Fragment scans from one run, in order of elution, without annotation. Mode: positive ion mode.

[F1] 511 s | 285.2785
> 89.0619 [74]
> 90.9745 [100]
> 99.1189 [85]
> 120.9578 [51]
> 215.8899 [46]
> 217.9234 [63]
> 220.8740 [72]
> 222.8729 [83]
> 229.9050 [46]
> 230.8797 [89]
> 233.9073 [64]
> 238.8712 [46]
> 240.2343 [92]
> 261.8922 [75]
> 263.8969 [57]
> 270.1373 [46]
> 279.8982 [76]
> 280.8943 [71]

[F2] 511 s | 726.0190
> 89.0622 [31]
> 97.1044 [24]
> 125.0255 [22]
> 133.0869 [24]
> 166.0880 [26]
> 177.1104 [41]
> 221.1389 [26]
> 248.2405 [21]
> 267.2078 [29]
> 267.2663 [25]
> 307.1464 [23]
> 397.8277 [22]
> 440.7733 [24]
> 441.2367 [26]
> 549.8519 [25]
> 611.4896 [23]
> 723.5360 [49]
> 726.0139 [100]

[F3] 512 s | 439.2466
> 133.0895 [29]
> 188.9921 [20]
> 190.0540 [22]
> 232.8899 [15]
> 281.0943 [20]
> 288.8837 [6]
> 295.1617 [26]
> 304.9761 [17]
> 316.8202 [16]
> 320.7744 [14]
> 329.2577 [27]
> 349.8097 [27]
> 406.2423 [21]
> 421.3584 [13]
> 423.4013 [19]
> 439.2523 [100]

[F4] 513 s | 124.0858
> 123.0921 [13]
> 124.0357 [20]
> 124.0858 [100]
> 124.1085 [12]

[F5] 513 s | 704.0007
> 87.0433 [32]
> 133.0856 [34]
> 161.1141 [23]
> 165.9673 [30]
> 166.0826 [21]
> 168.0380 [21]
> 169.8883 [22]
> 177.1138 [29]
> 184.8874 [27]
> 188.1018 [22]
> 253.1251 [25]
> 269.1574 [24]
> 274.1773 [22]
> 289.1602 [24]
> 660.9774 [24]
> 696.4756 [22]
> 702.0363 [24]
> 703.9998 [100]

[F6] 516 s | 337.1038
> 135.1130 [100]
> 135.1593 [21]
> 140.0635 [80]
> 162.9210 [54]
> 169.1973 [92]
> 187.0075 [73]
> 264.1196 [20]
> 295.1683 [46]
> 296.8615 [89]
> 298.3121 [93]
> 308.8942 [62]
> 319.2840 [58]

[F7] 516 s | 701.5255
> 89.0581 [49]
> 107.0829 [48]
> 133.0848 [85]
> 134.0853 [66]
> 140.0659 [48]
> 172.1999 [46]
> 177.1118 [100]
> 188.0966 [46]
> 370.7922 [56]
> 378.3101 [64]
> 393.2371 [53]
> 421.2357 [54]
> 444.7176 [54]
> 513.4829 [50]
> 656.6205 [65]
> 685.4946 [60]
> 693.0073 [50]
> 696.5527 [61]

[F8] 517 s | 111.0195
> 97.0100 [78]
> 100.0131 [89]
> 106.0158 [67]
> 107.0150 [100]
> 109.0203 [77]

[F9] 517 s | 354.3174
> 95.0602 [33]
> 111.1132 [32]
> 113.0728 [33]
> 131.0867 [29]
> 143.0889 [29]
> 147.0845 [41]
> 176.1406 [38]
> 261.0431 [28]
> 313.2900 [100]
> 314.2841 [32]
> 315.8759 [30]
> 315.9324 [33]
> 331.3058 [49]
> 332.3073 [52]
> 349.3210 [35]
> 349.7983 [28]
> 352.3536 [30]
> 354.3217 [85]

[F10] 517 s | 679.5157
> 89.0562 [61]
> 125.1353 [56]
> 133.0869 [85]
> 133.0957 [78]
> 221.1422 [57]
> 339.3184 [66]
> 347.1745 [57]
> 353.3096 [67]
> 401.3165 [54]
> 477.3070 [55]
> 488.3676 [58]
> 494.7057 [60]
> 663.9357 [62]
> 671.0237 [100]
> 671.5028 [62]
> 673.4720 [88]
> 673.9801 [58]
> 679.5112 [73]

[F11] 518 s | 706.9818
> 132.9816 [48]
> 175.1315 [46]
> 177.1097 [55]
> 283.1711 [46]
> 295.6946 [54]
> 384.3039 [46]
> 402.2530 [43]
> 455.4386 [54]
> 482.7516 [50]
> 513.3928 [45]
> 527.3239 [58]
> 651.9625 [61]
> 662.9782 [46]
> 678.0819 [46]
> 704.0148 [84]
> 704.4960 [58]
> 705.4695 [49]
> 706.9849 [100]

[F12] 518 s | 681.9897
> 89.0575 [8]
> 113.1277 [8]
> 144.0789 [8]
> 166.0956 [9]
> 177.1100 [20]
> 276.1595 [9]
> 353.2887 [8]
> 377.2088 [9]
> 408.2278 [9]
> 435.2267 [8]
> 671.0098 [14]
> 671.5206 [8]
> 673.4717 [14]
> 673.9698 [11]
> 674.9781 [8]
> 679.5161 [20]
> 680.0175 [12]
> 681.9850 [100]

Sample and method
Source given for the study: Homo sapiens
MS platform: maXis
This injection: material: personal beauty product; method: UPLC-Q-TOF maXis positive mode
Dataset: Personal Beauty products used during T0 and T7-T9
